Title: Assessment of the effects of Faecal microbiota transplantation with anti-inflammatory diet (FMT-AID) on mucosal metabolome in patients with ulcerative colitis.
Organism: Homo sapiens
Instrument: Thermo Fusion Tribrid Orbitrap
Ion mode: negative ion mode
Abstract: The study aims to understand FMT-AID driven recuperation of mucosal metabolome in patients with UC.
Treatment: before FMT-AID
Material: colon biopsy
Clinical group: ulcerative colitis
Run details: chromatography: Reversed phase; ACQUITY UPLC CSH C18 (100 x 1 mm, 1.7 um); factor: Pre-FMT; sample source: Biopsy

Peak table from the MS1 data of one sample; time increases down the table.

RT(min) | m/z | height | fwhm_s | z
11.54 | 337.2365 | 4.8e4 | 7 | -
11.54 | 531.2739 | 3.8e4 | 63 | -
11.54 | 65.0589 | 2.9e4 | 12 | -
11.54 | 155.0016 | 2.4e4 | 131 | -
11.54 | 667.4734 | 2.4e4 | 26 | -
11.54 | 392.2929 | 2.2e4 | 17 | -
11.54 | 538.5208 | 1.9e4 | 16 | -
11.54 | 171.9468 | 1.8e4 | 66 | -
11.54 | 114.9898 | 1.4e4 | 46 | -
11.54 | 885.5513 | 1.4e4 | 34 | -
11.57 | 269.2488 | 8.3e4 | 10 | -
11.57 | 600.5219 | 7.0e4 | 19 | -
11.57 | 581.5271 | 3.7e4 | 21 | -
11.57 | 130.9470 | 2.5e4 | 41 | -
11.57 | 267.1440 | 2.1e4 | 156 | -
11.60 | 568.3630 | 1.0e5 | 9 | 1
11.60 | 443.2481 | 9.5e4 | 12 | 1
11.60 | 370.2967 | 7.4e4 | 9 | -
11.60 | 589.3870 | 4.8e4 | 9 | -
11.60 | 410.3281 | 4.2e4 | 12 | -
11.60 | 489.2537 | 2.1e4 | 9 | -
11.60 | 594.5115 | 1.8e4 | 13 | -
11.62 | 530.2871 | 1.6e5 | 8 | 1
11.62 | 311.1798 | 4.9e4 | 25 | -
11.62 | 562.2251 | 3.3e4 | 8 | -
11.62 | 311.1831 | 1.8e4 | 25 | -
11.62 | 798.5305 | 1.8e4 | 25 | -
11.62 | 513.2735 | 1.6e4 | 29 | -
11.62 | 626.5370 | 1.3e4 | 12 | -
11.62 | 590.4932 | 1.2e4 | 12 | -
11.65 | 407.1898 | 1.4e5 | 12 | 1
11.65 | 375.2522 | 3.5e4 | 10 | -
11.65 | 548.2985 | 2.5e4 | 15 | -
11.65 | 816.5331 | 1.7e4 | 33 | -
11.65 | 379.2165 | 1.3e4 | 13 | -
11.68 | 307.2646 | 2.5e5 | 12 | 1
11.68 | 353.1430 | 8.6e4 | 8 | -
11.68 | 744.4245 | 6.6e4 | 12 | 1
11.68 | 805.2209 | 4.9e4 | 8 | -
11.68 | 672.5073 | 4.8e4 | 12 | 1
11.68 | 492.3101 | 3.0e4 | 10 | -
11.68 | 719.2747 | 2.8e4 | 7 | -
11.68 | 321.2051 | 2.3e4 | 8 | -
11.68 | 455.1956 | 2.0e4 | 12 | -
11.68 | 621.5226 | 1.5e4 | 10 | -
11.68 | 486.2816 | 1.4e4 | 13 | -
11.68 | 437.2225 | 1.3e4 | 8 | -
11.71 | 530.3259 | 1.4e5 | 10 | 1
11.71 | 253.2174 | 8.4e4 | 12 | -
11.71 | 774.5303 | 5.3e4 | 25 | 1
11.71 | 327.1641 | 4.7e4 | 131 | -
11.71 | 148.9186 | 3.7e4 | 55 | -
11.71 | 401.1487 | 3.6e4 | 8 | -
11.71 | 417.2417 | 1.7e4 | 34 | -
11.73 | 599.5013 | 2.5e5 | 17 | 1
11.73 | 815.5547 | 4.7e4 | 31 | 1
11.73 | 297.1633 | 3.8e4 | 25 | -
11.73 | 622.4098 | 3.1e4 | 13 | -
11.73 | 530.2713 | 3.1e4 | 27 | -
11.73 | 353.3064 | 2.5e4 | 13 | -
11.73 | 595.2898 | 2.5e4 | 40 | -
11.73 | 801.5497 | 2.3e4 | 36 | -
11.73 | 365.2467 | 2.2e4 | 8 | -
11.73 | 383.1758 | 2.1e4 | 7 | -
11.73 | 397.0787 | 1.9e4 | 31 | -
11.73 | 829.5812 | 1.7e4 | 15 | -
11.73 | 412.9671 | 1.4e4 | 18 | -
11.76 | 552.3679 | 1.7e5 | 10 | 1
11.76 | 660.3696 | 1.1e5 | 12 | 1
11.76 | 574.4234 | 7.4e4 | 13 | 1
11.76 | 540.3314 | 6.0e4 | 8 | -
11.76 | 341.1797 | 5.3e4 | 152 | -
11.76 | 447.1350 | 5.2e4 | 48 | -
11.76 | 776.5464 | 3.8e4 | 43 | -
11.76 | 447.1442 | 3.7e4 | 41 | -
11.76 | 288.9368 | 2.6e4 | 46 | -
11.76 | 504.3467 | 2.1e4 | 12 | -
11.76 | 650.4986 | 1.8e4 | 12 | -
11.76 | 174.9602 | 1.6e4 | 13 | -
11.76 | 361.3116 | 1.5e4 | 10 | -
11.76 | 436.2548 | 1.4e4 | 24 | -
11.76 | 666.4622 | 1.4e4 | 13 | -
11.76 | 591.4135 | 1.4e4 | 10 | -
11.76 | 90.9334 | 1.4e4 | 17 | -
11.76 | 461.1596 | 1.4e4 | 24 | -
11.76 | 273.0804 | 1.3e4 | 17 | -
11.79 | 365.1408 | 1.9e5 | 48 | -
11.79 | 450.2995 | 1.4e5 | 12 | 1
11.79 | 146.9232 | 1.1e5 | 24 | -
11.79 | 393.1724 | 9.6e4 | 75 | 1
11.79 | 254.6231 | 6.5e4 | 86 | -
11.79 | 401.2913 | 4.3e4 | 10 | -
11.79 | 148.9389 | 3.6e4 | 52 | -
11.79 | 433.1285 | 2.9e4 | 45 | -
11.79 | 391.2625 | 2.8e4 | 10 | -
11.79 | 620.2933 | 2.5e4 | 45 | -
11.79 | 455.2482 | 2.1e4 | 70 | -
11.79 | 824.5464 | 1.3e4 | 12 | -
11.82 | 146.9612 | 9.2e4 | 59 | -
11.82 | 194.9242 | 7.1e4 | 57 | -
